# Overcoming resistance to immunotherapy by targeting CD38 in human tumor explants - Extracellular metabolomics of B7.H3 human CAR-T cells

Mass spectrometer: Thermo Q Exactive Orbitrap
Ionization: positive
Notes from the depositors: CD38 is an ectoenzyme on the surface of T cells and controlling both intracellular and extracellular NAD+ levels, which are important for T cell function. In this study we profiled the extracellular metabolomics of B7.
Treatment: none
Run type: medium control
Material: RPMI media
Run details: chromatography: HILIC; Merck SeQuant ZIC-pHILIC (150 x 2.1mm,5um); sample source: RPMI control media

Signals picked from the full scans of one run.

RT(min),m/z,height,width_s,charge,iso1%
2.22,163.087,4.9e5,10,-,-
2.22,271.165,4.6e5,12,-,-
2.22,273.135,4.5e5,11,-,-
2.22,191.082,4.5e5,24,-,-
2.22,301.118,4.2e5,7,-,-
2.22,307.129,4.2e5,6,-,-
2.22,341.171,4.1e5,9,-,-
2.22,85.076,3.7e5,9,-,-
2.24,178.098,3.6e6,12,1,10
2.24,208.108,2.1e6,22,-,-
2.24,358.207,1.8e6,9,-,-
2.24,276.098,1.3e6,15,-,-
2.24,220.108,1.3e6,20,-,-
2.24,274.201,8.4e5,10,-,-
2.24,263.114,7.7e5,31,-,-
2.24,269.113,7.2e5,23,-,-
2.24,128.107,6.7e5,32,-,-
2.24,310.213,6.5e5,12,-,-
2.24,209.092,5.6e5,38,-,-
2.24,269.101,5.0e5,16,-,-
2.24,187.144,4.8e5,12,-,-
2.26,180.077,1.7e6,13,-,-
2.26,142.123,5.4e5,39,-,-
2.28,194.085,5.5e5,15,-,-
2.30,152.082,1.8e6,17,-,-
2.30,274.092,1.2e6,14,-,-
2.30,215.085,1.2e6,13,-,-
2.30,153.102,1.1e6,16,-,-
2.30,140.034,4.4e5,12,-,-
2.30,316.091,4.1e5,15,-,-
2.32,159.092,1.0e6,12,-,-
2.32,200.056,8.9e5,12,-,-
2.32,186.113,6.0e5,35,-,-
2.32,221.092,4.0e5,54,-,-
2.34,233.103,1.5e6,17,-,-
2.34,170.045,7.8e5,12,-,-
2.34,305.077,5.1e5,20,-,-
2.34,145.076,4.2e5,14,-,-
2.34,375.130,3.9e5,24,-,-
2.36,267.145,3.3e6,21,-,-
2.36,181.097,3.3e6,14,1,8
2.36,156.066,3.1e6,10,-,-
2.36,183.113,2.5e6,15,1,11
2.36,132.102,2.1e6,34,-,-
2.36,234.079,1.6e6,27,-,-
2.36,217.104,1.6e6,14,-,-
2.36,270.109,1.3e6,26,-,-
2.36,139.123,8.6e5,13,-,-
2.36,166.050,7.8e5,17,-,-
2.36,241.119,7.6e5,30,-,-
2.36,207.096,6.7e5,15,-,-
2.36,308.124,6.6e5,32,-,-
2.36,133.086,5.7e5,14,-,-
2.36,125.107,5.5e5,17,-,-
2.36,269.139,5.3e5,40,-,-
2.36,172.116,4.9e5,44,-,-
2.36,167.089,4.5e5,16,-,-
2.36,211.046,4.3e5,22,-,-
2.36,174.113,4.3e5,36,-,-
2.36,342.093,4.2e5,23,-,-
2.38,241.082,1.5e6,22,-,-
2.38,179.082,7.3e5,28,-,-
2.38,302.123,5.5e5,21,-,-
2.38,175.119,5.3e5,52,-,-
2.38,274.129,4.9e5,22,-,-
2.38,133.076,4.7e5,30,-,-
2.38,146.060,3.7e5,21,-,-
2.40,139.087,1.4e6,17,-,-
2.40,144.048,1.1e6,10,-,-
2.40,173.129,4.7e5,21,-,-
2.41,138.079,1.4e6,13,-,-
2.41,142.061,6.8e5,12,-,-
2.41,155.045,6.3e5,16,-,-
2.41,196.097,5.9e5,21,-,-
2.41,268.148,4.1e5,20,-,-
2.43,238.119,1.3e6,33,-,-
2.43,178.061,1.2e6,13,-,-
2.43,199.072,9.0e5,28,-,-
2.43,154.050,7.1e5,18,-,-
2.43,158.060,4.8e5,22,-,-
2.43,196.080,4.7e5,22,-,-
2.43,201.076,3.7e5,10,-,-
2.45,182.093,2.8e6,16,1,12
2.45,190.061,5.9e5,14,-,-
2.45,123.092,4.1e5,15,-,-
2.45,162.066,3.9e5,21,-,-
2.45,120.068,3.8e5,18,-,-
2.45,271.056,3.7e5,22,-,-
2.47,283.030,9.2e5,24,-,-
2.47,247.108,7.9e5,23,-,-
2.49,236.103,2.2e6,20,-,-
2.49,384.129,1.4e6,24,1,24
2.49,264.108,1.2e6,21,-,-
2.49,124.076,1.1e6,14,-,-
2.49,136.063,1.0e6,12,-,-
2.49,160.076,8.7e5,13,-,-
2.49,267.098,7.9e5,24,-,-
2.49,272.151,5.2e5,28,-,-
2.49,85.040,5.0e5,16,-,-
2.49,142.050,4.4e5,15,-,-
